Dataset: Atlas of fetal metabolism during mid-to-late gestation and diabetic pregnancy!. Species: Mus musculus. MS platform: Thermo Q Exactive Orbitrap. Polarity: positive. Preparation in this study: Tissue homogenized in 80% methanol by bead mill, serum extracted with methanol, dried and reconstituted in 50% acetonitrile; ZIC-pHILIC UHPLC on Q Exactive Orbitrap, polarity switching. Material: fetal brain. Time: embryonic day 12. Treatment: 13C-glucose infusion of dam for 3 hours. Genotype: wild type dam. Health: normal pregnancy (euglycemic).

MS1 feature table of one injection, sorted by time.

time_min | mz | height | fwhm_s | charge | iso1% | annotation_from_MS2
1.37 | 504.3212 | 6.5e7 | 15 | 1 | 32 |
1.37 | 812.5403 | 1.2e6 | 15 | - | - |
1.37 | 590.3574 | 1.2e6 | 12 | - | - |
1.37 | 672.3391 | 7.8e5 | 15 | - | - |
1.37 | 876.5547 | 5.9e5 | 12 | - | - |
1.37 | 788.5409 | 5.5e5 | 12 | - | - |
1.42 | 654.3285 | 2.7e7 | 14 | 1 | 36 |
1.42 | 638.3338 | 3.2e6 | 14 | 1 | 33 |
1.42 | 904.5861 | 2.3e6 | 14 | 1 | 54 |
1.42 | 902.5735 | 1.9e6 | 14 | 1 | 58 |
1.42 | 637.3005 | 1.8e6 | 14 | 1 | 36 |
1.42 | 836.5396 | 1.8e6 | 14 | 1 | 53 |
1.42 | 487.2943 | 1.8e6 | 12 | - | - |
1.42 | 72.7026 | 1.6e6 | 14 | - | - |
1.42 | 766.5328 | 9.2e5 | 29 | 1 | 56 |
1.42 | 351.2413 | 7.5e5 | 11 | 3 | 57 |
1.42 | 764.5179 | 6.7e5 | 23 | - | - |
1.42 | 740.5184 | 5.4e5 | 23 | - | - |
1.42 | 389.2517 | 5.2e5 | 11 | - | - |
1.42 | 762.5245 | 5.2e5 | 12 | - | - |
1.42 | 72.8141 | 5.1e5 | 12 | - | - |
1.42 | 774.5382 | 4.0e5 | 32 | - | - |
1.42 | 441.7856 | 3.6e5 | 14 | - | - |
1.42 | 290.1874 | 3.5e5 | 17 | - | - |
1.42 | 792.5478 | 3.1e5 | 37 | - | - |
1.42 | 256.8491 | 3.0e5 | 34 | - | - |
1.42 | 621.3073 | 3.0e5 | 14 | - | - |
1.47 | 758.5653 | 1.5e7 | 26 | 1 | 46 |
1.47 | 502.3137 | 8.4e6 | 23 | 1 | 33 |
1.47 | 782.5652 | 8.4e6 | 23 | 1 | 48 |
1.47 | 918.5723 | 5.5e6 | 20 | 1 | 49 |
1.47 | 808.5809 | 5.1e6 | 23 | 1 | 47 |
1.47 | 784.5803 | 4.9e6 | 23 | 1 | 50 |
1.47 | 768.5651 | 4.6e6 | 17 | 1 | 52 |
1.47 | 810.5959 | 3.4e6 | 23 | 1 | 54 |
1.47 | 806.5656 | 2.9e6 | 23 | 1 | 54 |
1.47 | 780.5508 | 1.8e6 | 23 | 1 | 54 |
1.47 | 338.3397 | 1.3e6 | 29 | 1 | 25 |
1.47 | 832.5813 | 1.1e6 | 26 | 1 | 64 |
1.47 | 836.6110 | 1.1e6 | 14 | 1 | 56 |
1.47 | 384.7700 | 9.7e5 | 20 | 2 | 50 |
1.47 | 750.5376 | 9.0e5 | 29 | 1 | 66 |
1.47 | 680.4769 | 8.1e5 | 14 | - | - |
1.47 | 84.2844 | 7.8e5 | 17 | - | - |
1.47 | 419.3134 | 7.3e5 | 23 | - | - |
1.47 | 724.5243 | 7.1e5 | 29 | 1 | 61 |
1.47 | 748.5230 | 5.7e5 | 29 | 1 | 64 |
1.47 | 293.1893 | 5.4e5 | 23 | - | - |
1.47 | 830.5656 | 5.4e5 | 20 | 1 | 68 |
1.47 | 790.5320 | 5.3e5 | 14 | - | - |
1.47 | 435.3922 | 4.8e5 | 29 | - | - |
1.47 | 312.3242 | 4.6e5 | 37 | - | - |
1.47 | 794.6005 | 4.5e5 | 29 | - | - |
1.47 | 86.9510 | 4.2e5 | 20 | - | - |
1.47 | 434.7780 | 4.1e5 | 17 | - | - |
1.47 | 391.2821 | 3.9e5 | 14 | - | - |
1.47 | 746.5653 | 3.9e5 | 29 | - | - |
1.47 | 744.5497 | 3.6e5 | 37 | - | - |
1.47 | 408.3660 | 3.6e5 | 23 | - | - |
1.47 | 84.3959 | 3.5e5 | 29 | - | - |
1.47 | 376.3402 | 2.7e5 | 14 | - | - |
1.47 | 87.1750 | 2.7e5 | 17 | - | - |
1.47 | 87.3989 | 2.6e5 | 23 | - | - |
1.47 | 744.5859 | 2.6e5 | 11 | - | - |
1.51 | 452.3194 | 1.8e8 | 23 | 1 | 25 |
1.51 | 732.5497 | 2.4e7 | 29 | 1 | 46 |
1.51 | 760.5807 | 2.0e7 | 31 | 1 | 47 | PC 34:1, C42H82NO8P [M+H]+
1.51 | 730.5341 | 5.3e6 | 26 | 1 | 45 |
1.51 | 786.5965 | 4.9e6 | 29 | 1 | 49 | PC 36:2, C44H84NO8P [M+H]+
1.51 | 706.5343 | 4.6e6 | 29 | 1 | 39 | PC 30:0, C38H76NO8P [M+H]+
1.51 | 704.5186 | 3.6e6 | 26 | 1 | 49 |
1.51 | 756.5495 | 2.8e6 | 23 | 1 | 44 |
1.51 | 310.3086 | 2.4e6 | 37 | 1 | 23 |
1.51 | 282.2905 | 2.2e6 | 17 | 1 | 29 |
1.51 | 619.6102 | 1.8e6 | 23 | 1 | 42 |
1.51 | 834.5957 | 1.3e6 | 26 | 1 | 48 |
1.51 | 81.3938 | 1.3e6 | 23 | - | - |
1.51 | 485.2873 | 1.2e6 | 23 | 1 | 35 |
1.51 | 84.5084 | 1.0e6 | 29 | - | - |
1.51 | 466.1731 | 9.5e5 | 17 | 1 | 37 |
1.51 | 754.5339 | 9.4e5 | 26 | 1 | 36 |
1.51 | 435.2928 | 7.3e5 | 20 | - | - |
1.51 | 300.1971 | 7.1e5 | 26 | 2 | 35 |
1.51 | 325.3197 | 5.8e5 | 46 | - | - |
1.51 | 526.3578 | 4.8e5 | 34 | - | - |
1.51 | 84.6198 | 4.7e5 | 23 | - | - |
1.51 | 72.0436 | 3.9e5 | 17 | - | - |
1.51 | 113.0786 | 3.5e5 | 23 | - | - |
1.51 | 438.3769 | 3.4e5 | 34 | - | - |
1.51 | 742.5323 | 3.0e5 | 14 | - | - |
1.51 | 317.1942 | 3.0e5 | 29 | - | - |
1.51 | 111.0427 | 2.5e5 | 20 | - | - |
1.51 | 78.5032 | 2.4e5 | 14 | - | - |
1.56 | 282.3329 | 3.8e6 | 23 | 1 | 26 |
1.56 | 282.1525 | 3.7e6 | 29 | 1 | 19 |
1.56 | 591.5789 | 2.7e6 | 28 | 1 | 48 |
1.56 | 563.5016 | 2.3e6 | 11 | - | - |
1.56 | 611.5320 | 1.9e6 | 23 | 1 | 42 |
1.56 | 563.4100 | 1.7e6 | 34 | 2 | 53 |
1.56 | 282.2138 | 1.7e6 | 23 | - | - |
